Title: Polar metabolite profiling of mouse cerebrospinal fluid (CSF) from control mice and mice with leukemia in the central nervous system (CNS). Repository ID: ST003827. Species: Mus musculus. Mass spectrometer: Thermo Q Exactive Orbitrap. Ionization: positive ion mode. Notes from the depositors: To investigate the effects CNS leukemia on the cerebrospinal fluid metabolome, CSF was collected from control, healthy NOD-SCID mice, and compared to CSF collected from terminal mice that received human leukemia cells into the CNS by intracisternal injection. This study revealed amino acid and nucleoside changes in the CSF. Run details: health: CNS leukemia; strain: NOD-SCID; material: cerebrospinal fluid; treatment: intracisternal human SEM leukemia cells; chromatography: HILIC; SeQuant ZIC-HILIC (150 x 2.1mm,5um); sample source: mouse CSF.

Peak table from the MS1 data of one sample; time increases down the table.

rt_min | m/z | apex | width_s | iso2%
2.78 | 238.071 | 3.8e5 | 40 | -
2.78 | 476.997 | 3.5e5 | 21 | -
2.78 | 397.155 | 3.4e5 | 22 | -
2.78 | 115.050 | 3.3e5 | 14 | -
2.78 | 208.121 | 3.2e5 | 21 | -
2.78 | 275.105 | 3.1e5 | 13 | -
2.78 | 304.138 | 2.9e5 | 14 | -
2.78 | 354.128 | 1.7e5 | 8 | -
2.81 | 182.081 | 1.4e6 | 54 | -
2.81 | 182.044 | 8.1e5 | 18 | -
2.81 | 278.113 | 8.1e5 | 48 | -
2.81 | 166.050 | 6.3e5 | 43 | -
2.81 | 428.274 | 5.5e5 | 30 | -
2.81 | 136.063 | 4.0e5 | 11 | -
2.81 | 235.107 | 3.7e5 | 21 | -
2.81 | 421.316 | 3.5e5 | 38 | -
2.81 | 300.107 | 3.3e5 | 14 | -
2.83 | 294.054 | 2.2e6 | 37 | -
2.83 | 150.102 | 1.8e6 | 21 | -
2.83 | 154.097 | 1.8e6 | 16 | -
2.83 | 109.076 | 1.5e6 | 24 | -
2.83 | 244.081 | 1.2e6 | 32 | -
2.83 | 324.146 | 9.3e5 | 32 | -
2.83 | 131.081 | 7.9e5 | 16 | -
2.83 | 211.107 | 7.1e5 | 43 | -
2.83 | 112.087 | 6.8e5 | 6 | -
2.83 | 250.091 | 6.2e5 | 18 | -
2.83 | 205.097 | 5.4e5 | 18 | -
2.83 | 568.991 | 5.2e5 | 32 | -
2.83 | 155.073 | 5.0e5 | 19 | -
2.83 | 157.133 | 3.4e5 | 69 | -
2.83 | 188.055 | 3.3e5 | 21 | -
2.83 | 309.107 | 3.0e5 | 59 | -
2.83 | 207.124 | 2.6e5 | 8 | -
2.83 | 332.123 | 2.6e5 | 8 | -
2.83 | 277.129 | 2.4e5 | 18 | -
2.83 | 293.112 | 2.1e5 | 16 | -
2.83 | 143.154 | 2.0e5 | 14 | -
2.86 | 250.118 | 2.6e6 | 38 | -
2.86 | 133.076 | 2.0e6 | 29 | -
2.86 | 100.076 | 1.8e6 | 22 | -
2.86 | 431.036 | 1.4e6 | 34 | -
2.86 | 182.092 | 1.1e6 | 22 | -
2.86 | 140.034 | 9.8e5 | 16 | -
2.86 | 299.087 | 9.4e5 | 19 | -
2.86 | 268.960 | 5.3e5 | 24 | -
2.86 | 293.156 | 5.2e5 | 22 | -
2.86 | 249.134 | 4.6e5 | 32 | -
2.86 | 210.196 | 4.0e5 | 65 | -
2.86 | 291.140 | 3.5e5 | 18 | -
2.86 | 162.102 | 3.1e5 | 29 | -
2.86 | 344.144 | 2.6e5 | 8 | -
2.86 | 141.138 | 2.4e5 | 10 | -
2.89 | 138.055 | 2.0e6 | 30 | -
2.89 | 96.044 | 1.3e6 | 11 | -
2.89 | 167.094 | 6.2e5 | 29 | -
2.89 | 143.045 | 5.7e5 | 11 | -
2.89 | 202.107 | 5.3e5 | 49 | -
2.89 | 125.034 | 4.9e5 | 14 | -
2.89 | 229.104 | 4.8e5 | 34 | -
2.89 | 185.128 | 3.7e5 | 38 | -
2.89 | 315.138 | 3.0e5 | 18 | -
2.89 | 163.086 | 3.0e5 | 18 | -
2.91 | 210.076 | 1.8e6 | 18 | -
2.91 | 326.143 | 4.0e5 | 32 | -
2.91 | 72.081 | 2.8e5 | 18 | -
2.91 | 436.341 | 2.4e5 | 21 | -
2.94 | 277.139 | 3.7e5 | 16 | -
2.94 | 166.090 | 3.5e5 | 29 | -
2.97 | 108.068 | 1.2e6 | 14 | -
2.97 | 127.055 | 1.2e6 | 10 | -
2.97 | 264.114 | 8.8e5 | 11 | -
2.97 | 448.992 | 6.3e5 | 29 | -
2.97 | 112.112 | 6.1e5 | 42 | -
2.97 | 198.066 | 6.1e5 | 18 | -
2.97 | 124.039 | 5.6e5 | 22 | -
2.97 | 149.023 | 4.9e5 | 70 | -
2.97 | 254.083 | 3.9e5 | 6 | -
2.97 | 157.049 | 3.3e5 | 37 | -
2.97 | 194.045 | 2.5e5 | 16 | -
2.99 | 211.071 | 1.8e6 | 26 | -
2.99 | 107.060 | 1.4e6 | 21 | -
2.99 | 155.074 | 1.2e6 | 14 | -
2.99 | 155.088 | 1.2e6 | 18 | -
2.99 | 163.067 | 1.2e6 | 13 | -
2.99 | 152.082 | 9.4e5 | 22 | -
2.99 | 351.081 | 7.3e5 | 42 | -
2.99 | 155.087 | 6.7e5 | 18 | -
2.99 | 297.161 | 5.8e5 | 11 | -
2.99 | 155.090 | 5.3e5 | 18 | -
2.99 | 217.107 | 5.1e5 | 29 | -
2.99 | 218.175 | 4.7e5 | 24 | -
2.99 | 280.138 | 3.8e5 | 22 | -
2.99 | 176.082 | 3.5e5 | 34 | -
2.99 | 178.107 | 3.4e5 | 14 | -
2.99 | 122.060 | 3.0e5 | 56 | -
2.99 | 265.117 | 2.8e5 | 11 | -
2.99 | 112.076 | 2.6e5 | 54 | -
3.02 | 113.107 | 1.4e6 | 75 | -
3.02 | 178.097 | 1.4e6 | 24 | -
3.02 | 268.081 | 1.4e6 | 46 | -
3.02 | 156.078 | 1.3e6 | 14 | -
3.02 | 299.123 | 1.3e6 | 26 | -
3.02 | 761.991 | 1.2e6 | 21 | 21
3.02 | 179.081 | 1.2e6 | 43 | -
3.02 | 284.196 | 1.1e6 | 53 | -
3.02 | 242.065 | 1.1e6 | 38 | -
3.02 | 123.050 | 1.0e6 | 10 | -
3.02 | 193.061 | 9.5e5 | 19 | -
3.02 | 341.125 | 7.9e5 | 24 | -
3.02 | 267.118 | 7.5e5 | 16 | -
3.02 | 191.081 | 7.3e5 | 42 | -
3.02 | 334.149 | 7.3e5 | 16 | -
3.02 | 280.175 | 6.4e5 | 19 | -
3.02 | 265.070 | 5.8e5 | 10 | -
3.02 | 184.097 | 5.7e5 | 22 | -
3.02 | 180.076 | 5.5e5 | 14 | -
3.02 | 74.060 | 5.0e5 | 32 | -
3.02 | 222.060 | 4.5e5 | 14 | -
3.02 | 248.102 | 4.4e5 | 64 | -
3.02 | 123.092 | 4.3e5 | 14 | -
3.02 | 180.113 | 4.0e5 | 24 | -
3.02 | 194.027 | 4.0e5 | 19 | -
3.02 | 204.050 | 3.8e5 | 16 | -
3.02 | 235.118 | 3.7e5 | 24 | -
3.02 | 319.090 | 3.7e5 | 30 | -
3.02 | 197.064 | 3.6e5 | 26 | -
3.02 | 230.138 | 3.5e5 | 30 | -
3.02 | 259.114 | 3.1e5 | 13 | -
3.02 | 80.049 | 3.1e5 | 26 | -
3.02 | 289.055 | 3.0e5 | 19 | -
3.02 | 229.154 | 2.8e5 | 30 | -
3.02 | 343.122 | 2.4e5 | 18 | -
3.02 | 425.238 | 2.3e5 | 14 | -
3.02 | 178.050 | 2.2e5 | 10 | -
3.02 | 282.096 | 2.1e5 | 19 | -
3.05 | 177.066 | 1.9e6 | 14 | -
3.05 | 239.175 | 1.8e6 | 16 | -
3.05 | 281.112 | 1.5e6 | 22 | -
3.05 | 139.050 | 1.2e6 | 13 | -
3.05 | 124.052 | 1.1e6 | 11 | -
3.05 | 190.107 | 1.1e6 | 61 | -
3.05 | 141.055 | 7.2e5 | 19 | -
3.05 | 269.076 | 5.4e5 | 40 | -
3.05 | 313.121 | 4.2e5 | 64 | -
3.05 | 244.117 | 4.1e5 | 19 | -
3.05 | 108.044 | 3.5e5 | 40 | -
3.05 | 166.104 | 3.4e5 | 13 | -
3.05 | 321.106 | 3.2e5 | 14 | -
3.05 | 396.085 | 3.1e5 | 22 | -
3.05 | 197.044 | 2.6e5 | 16 | -
3.05 | 450.095 | 2.4e5 | 22 | -
3.05 | 314.134 | 2.1e5 | 24 | -
3.05 | 470.296 | 1.9e5 | 13 | -
3.07 | 355.004 | 6.8e5 | 21 | -
3.07 | 123.059 | 6.0e5 | 13 | -
3.07 | 358.112 | 5.4e5 | 22 | -
3.07 | 123.062 | 3.5e5 | 6 | -
3.07 | 232.117 | 2.1e5 | 13 | -
3.07 | 205.097 | 2.0e5 | 16 | -
3.10 | 208.108 | 2.1e6 | 37 | -
3.10 | 136.039 | 2.0e6 | 13 | -
3.10 | 184.060 | 1.5e6 | 54 | -
3.10 | 119.060 | 9.6e5 | 38 | -
3.10 | 160.097 | 8.2e5 | 21 | -
3.10 | 141.102 | 6.4e5 | 27 | -
3.10 | 227.055 | 4.7e5 | 21 | -
3.10 | 338.087 | 4.1e5 | 24 | -
3.10 | 243.133 | 4.0e5 | 30 | -
3.10 | 276.195 | 3.6e5 | 69 | -
3.10 | 261.060 | 3.5e5 | 67 | -
3.10 | 200.111 | 2.8e5 | 21 | -
3.12 | 246.169 | 1.8e6 | 29 | -
3.12 | 402.211 | 1.7e6 | 16 | -
3.12 | 112.039 | 1.4e6 | 16 | -
3.12 | 213.058 | 1.2e6 | 32 | -
3.12 | 312.071 | 1.1e6 | 18 | -
3.12 | 160.087 | 9.3e5 | 24 | -
3.12 | 150.058 | 9.0e5 | 18 | -
3.12 | 142.086 | 8.5e5 | 16 | -
3.12 | 329.097 | 8.2e5 | 41 | -
3.12 | 171.149 | 7.5e5 | 29 | -
3.12 | 172.096 | 6.2e5 | 29 | -
3.12 | 253.118 | 5.5e5 | 32 | -
3.12 | 264.107 | 4.3e5 | 41 | -
3.12 | 144.102 | 4.0e5 | 18 | -
3.12 | 178.071 | 3.2e5 | 10 | -
3.12 | 281.076 | 2.6e5 | 14 | -
3.12 | 167.095 | 2.5e5 | 10 | -
3.12 | 124.076 | 2.4e5 | 18 | -
3.12 | 175.144 | 1.9e5 | 13 | -
3.15 | 164.082 | 1.0e6 | 24 | -
3.15 | 142.620 | 7.8e5 | 22 | -
3.15 | 86.060 | 5.8e5 | 22 | -
3.15 | 328.977 | 5.3e5 | 21 | -
3.15 | 186.112 | 4.8e5 | 35 | -
3.15 | 194.117 | 3.4e5 | 54 | -
3.15 | 306.117 | 3.3e5 | 54 | -
3.15 | 275.105 | 2.8e5 | 22 | -
3.15 | 244.014 | 2.4e5 | 6 | -
3.15 | 311.124 | 2.1e5 | 26 | -
3.18 | 90.055 | 2.5e6 | 13 | -
3.18 | 199.156 | 2.5e5 | 21 | -
3.20 | 335.084 | 1.1e6 | 16 | -
3.20 | 192.086 | 9.7e5 | 24 | -
3.20 | 324.064 | 9.4e5 | 29 | -
3.20 | 490.109 | 9.0e5 | 21 | -
3.20 | 162.112 | 8.7e5 | 14 | -
3.20 | 230.102 | 5.9e5 | 40 | -
3.20 | 306.108 | 4.1e5 | 22 | -
3.20 | 420.018 | 3.4e5 | 18 | -
3.20 | 341.043 | 3.3e5 | 18 | -
3.20 | 302.123 | 2.9e5 | 24 | -
3.20 | 218.065 | 2.6e5 | 14 | -
3.23 | 199.107 | 2.6e6 | 27 | -
3.23 | 283.092 | 2.2e6 | 24 | -
3.23 | 237.087 | 1.9e6 | 26 | -
3.23 | 188.091 | 1.0e6 | 113 | -
3.23 | 253.081 | 1.0e6 | 33 | -
3.23 | 124.087 | 9.9e5 | 92 | -
3.23 | 267.144 | 7.4e5 | 24 | -
3.23 | 194.092 | 5.9e5 | 53 | -
3.23 | 112.087 | 5.9e5 | 18 | -
3.23 | 164.067 | 5.5e5 | 25 | -
3.23 | 184.181 | 4.2e5 | 69 | -
3.23 | 189.066 | 4.1e5 | 27 | -
3.23 | 298.139 | 3.7e5 | 40 | -
3.23 | 233.914 | 3.5e5 | 22 | -
3.23 | 235.912 | 3.4e5 | 19 | -
3.23 | 122.071 | 3.0e5 | 13 | -
3.23 | 259.128 | 3.0e5 | 29 | -
3.23 | 259.092 | 3.0e5 | 22 | -
3.23 | 159.149 | 3.0e5 | 37 | -
3.23 | 87.092 | 2.7e5 | 11 | -
3.23 | 322.055 | 2.7e5 | 10 | -
3.23 | 358.160 | 2.7e5 | 11 | -
3.23 | 277.139 | 2.6e5 | 13 | -
3.23 | 279.145 | 2.6e5 | 14 | -
3.23 | 317.133 | 2.4e5 | 19 | -
3.26 | 146.081 | 2.6e6 | 16 | -
3.26 | 196.108 | 2.2e6 | 27 | -
3.26 | 216.050 | 5.2e5 | 14 | -
3.26 | 248.112 | 4.6e5 | 37 | -
3.28 | 240.086 | 1.5e6 | 32 | -
3.28 | 344.097 | 6.4e5 | 21 | -
3.28 | 174.102 | 5.9e5 | 25 | -
3.28 | 284.123 | 4.6e5 | 43 | -
3.28 | 262.201 | 4.6e5 | 27 | -
3.28 | 325.102 | 4.3e5 | 64 | -
3.28 | 445.159 | 3.8e5 | 22 | -
3.28 | 186.123 | 3.1e5 | 40 | -
3.28 | 200.164 | 2.9e5 | 8 | -
3.28 | 261.144 | 2.2e5 | 16 | -
3.31 | 212.102 | 2.1e6 | 22 | -
3.31 | 159.076 | 1.5e6 | 43 | -
3.31 | 498.041 | 9.4e5 | 37 | -
3.31 | 130.050 | 9.3e5 | 27 | -
3.31 | 185.082 | 8.8e5 | 32 | -
3.31 | 314.086 | 8.4e5 | 27 | -
3.31 | 254.113 | 7.0e5 | 32 | -
3.31 | 184.084 | 5.8e5 | 24 | -
3.31 | 242.113 | 4.5e5 | 40 | -
3.31 | 265.129 | 3.5e5 | 33 | -
3.31 | 334.112 | 3.5e5 | 30 | -
3.31 | 307.038 | 3.2e5 | 10 | -
3.31 | 185.044 | 3.1e5 | 17 | -
3.31 | 309.155 | 3.0e5 | 11 | -
3.31 | 217.118 | 2.7e5 | 16 | -
3.31 | 303.118 | 2.6e5 | 16 | -
3.31 | 184.080 | 2.5e5 | 29 | -
3.31 | 173.055 | 2.4e5 | 10 | -
3.31 | 328.102 | 2.3e5 | 21 | -
3.34 | 140.070 | 2.2e6 | 16 | -
3.34 | 210.039 | 6.8e5 | 17 | -
3.34 | 384.139 | 4.0e5 | 37 | -
3.34 | 271.128 | 2.6e5 | 16 | -
3.34 | 260.076 | 2.2e5 | 18 | -
3.36 | 199.071 | 6.3e5 | 35 | -
3.36 | 154.086 | 3.6e5 | 48 | -
3.36 | 284.095 | 3.2e5 | 18 | -
3.36 | 408.166 | 2.9e5 | 6 | -
3.39 | 340.113 | 1.4e6 | 59 | -
3.39 | 352.140 | 1.4e6 | 11 | -
3.39 | 226.118 | 1.3e6 | 83 | -
3.39 | 327.118 | 1.0e6 | 43 | -
3.39 | 336.128 | 8.5e5 | 32 | -
3.39 | 257.065 | 7.3e5 | 14 | -
3.39 | 256.129 | 7.3e5 | 56 | -
3.39 | 362.124 | 6.0e5 | 13 | -
3.39 | 325.119 | 5.6e5 | 13 | -
3.39 | 226.071 | 5.6e5 | 73 | -
3.39 | 152.070 | 4.2e5 | 46 | -
3.39 | 300.107 | 3.8e5 | 37 | -
3.39 | 215.055 | 3.5e5 | 27 | -
3.39 | 115.123 | 3.5e5 | 54 | -
3.39 | 303.070 | 3.5e5 | 27 | -
3.39 | 185.064 | 3.1e5 | 24 | -
3.39 | 371.060 | 2.9e5 | 10 | -
3.39 | 410.145 | 2.9e5 | 13 | -
3.39 | 329.114 | 2.9e5 | 10 | -
3.39 | 451.025 | 2.6e5 | 29 | -
3.39 | 211.140 | 1.9e5 | 17 | -
3.39 | 240.134 | 1.9e5 | 14 | -
3.42 | 165.066 | 1.0e6 | 53 | -
3.42 | 272.060 | 1.0e6 | 14 | -
3.42 | 140.082 | 9.7e5 | 29 | -
3.42 | 300.091 | 8.3e5 | 13 | -
3.42 | 294.098 | 6.7e5 | 8 | -
3.42 | 322.129 | 5.3e5 | 10 | -
3.42 | 505.980 | 4.9e5 | 27 | -
3.42 | 351.144 | 3.9e5 | 11 | -
3.42 | 407.182 | 3.7e5 | 13 | -
3.42 | 426.140 | 3.4e5 | 13 | -
3.42 | 355.144 | 2.2e5 | 13 | -
3.44 | 353.159 | 1.4e6 | 10 | -
3.44 | 207.073 | 1.3e6 | 16 | -
3.44 | 458.129 | 1.1e6 | 10 | -
3.44 | 325.128 | 1.0e6 | 10 | -
3.44 | 430.098 | 9.6e5 | 10 | -
3.44 | 116.070 | 9.6e5 | 19 | -
3.44 | 264.126 | 7.8e5 | 33 | -
3.44 | 365.112 | 6.1e5 | 11 | -
3.44 | 309.098 | 5.7e5 | 8 | -
3.44 | 457.133 | 5.6e5 | 10 | -
3.44 | 501.169 | 5.3e5 | 10 | -
3.44 | 271.064 | 4.6e5 | 11 | -
3.44 | 447.104 | 4.3e5 | 14 | -
3.44 | 430.125 | 3.9e5 | 35 | -
3.44 | 263.069 | 3.6e5 | 16 | -
3.44 | 594.040 | 3.5e5 | 13 | -
3.44 | 397.141 | 3.5e5 | 14 | -
3.44 | 375.108 | 3.4e5 | 10 | -
3.44 | 256.100 | 3.4e5 | 27 | -
3.44 | 483.076 | 3.3e5 | 27 | -
3.44 | 229.099 | 3.2e5 | 16 | -
3.44 | 255.033 | 3.0e5 | 11 | -
3.47 | 88.076 | 2.5e6 | 32 | -
3.47 | 279.058 | 1.9e6 | 33 | -
3.47 | 292.119 | 1.0e6 | 10 | -
3.47 | 185.026 | 8.5e5 | 21 | -
3.47 | 285.125 | 7.7e5 | 10 | -
3.47 | 337.177 | 6.3e5 | 11 | -
3.47 | 422.976 | 6.0e5 | 54 | -
3.47 | 233.113 | 5.2e5 | 24 | -
3.47 | 185.109 | 3.9e5 | 33 | -
3.47 | 168.078 | 3.5e5 | 25 | -
3.47 | 498.879 | 3.4e5 | 32 | -
3.47 | 371.125 | 3.2e5 | 8 | -
3.47 | 126.066 | 2.9e5 | 30 | -
3.47 | 412.126 | 2.8e5 | 25 | -
3.47 | 219.097 | 2.2e5 | 19 | -
3.50 | 208.081 | 2.2e6 | 16 | -
3.50 | 120.068 | 1.5e6 | 21 | -
3.50 | 258.096 | 9.4e5 | 25 | -
3.50 | 128.083 | 9.1e5 | 14 | -
3.50 | 127.091 | 8.3e5 | 29 | -
3.50 | 106.086 | 6.1e5 | 16 | -
3.50 | 185.106 | 5.6e5 | 22 | -
3.50 | 127.093 | 4.3e5 | 8 | -
3.52 | 185.085 | 2.2e6 | 21 | -
3.52 | 169.060 | 1.8e6 | 19 | -
3.52 | 271.109 | 1.6e6 | 13 | -
3.52 | 192.081 | 8.4e5 | 16 | -
3.52 | 102.128 | 6.8e5 | 76 | -
3.52 | 241.118 | 6.0e5 | 64 | -
3.52 | 415.115 | 5.3e5 | 16 | -
3.52 | 341.115 | 5.2e5 | 21 | -
3.52 | 476.004 | 5.0e5 | 25 | -
3.52 | 123.040 | 4.1e5 | 24 | -
3.52 | 560.041 | 3.9e5 | 51 | -
3.52 | 140.090 | 3.1e5 | 14 | -
3.52 | 338.134 | 3.1e5 | 30 | -
3.52 | 86.096 | 2.6e5 | 24 | -
3.55 | 377.161 | 2.3e6 | 17 | -
3.55 | 141.004 | 1.7e6 | 17 | -
3.55 | 222.097 | 1.7e6 | 21 | -
3.55 | 311.087 | 1.2e6 | 30 | -
3.55 | 113.038 | 8.2e5 | 21 | -
3.55 | 376.166 | 6.8e5 | 17 | -
3.55 | 475.011 | 6.7e5 | 24 | -
3.55 | 154.061 | 6.5e5 | 19 | -
3.55 | 113.064 | 6.2e5 | 10 | -
3.55 | 286.103 | 5.4e5 | 19 | -
3.55 | 154.073 | 4.3e5 | 21 | -
3.55 | 261.107 | 4.2e5 | 32 | -
3.55 | 310.102 | 4.1e5 | 38 | -
3.55 | 137.034 | 3.7e5 | 8 | -
3.55 | 288.069 | 3.7e5 | 24 | -
3.55 | 247.128 | 3.4e5 | 14 | -
3.55 | 254.065 | 3.3e5 | 43 | -
3.55 | 662.019 | 3.0e5 | 16 | -
3.55 | 308.123 | 2.5e5 | 27 | -
3.55 | 175.067 | 2.0e5 | 8 | -
3.58 | 185.101 | 2.5e6 | 24 | -
3.58 | 289.065 | 1.3e6 | 21 | -
3.58 | 113.102 | 1.1e6 | 8 | -
3.58 | 113.076 | 8.8e5 | 19 | -
3.58 | 238.071 | 6.5e5 | 16 | -
3.58 | 879.877 | 5.7e5 | 21 | -
3.58 | 210.087 | 5.0e5 | 30 | -
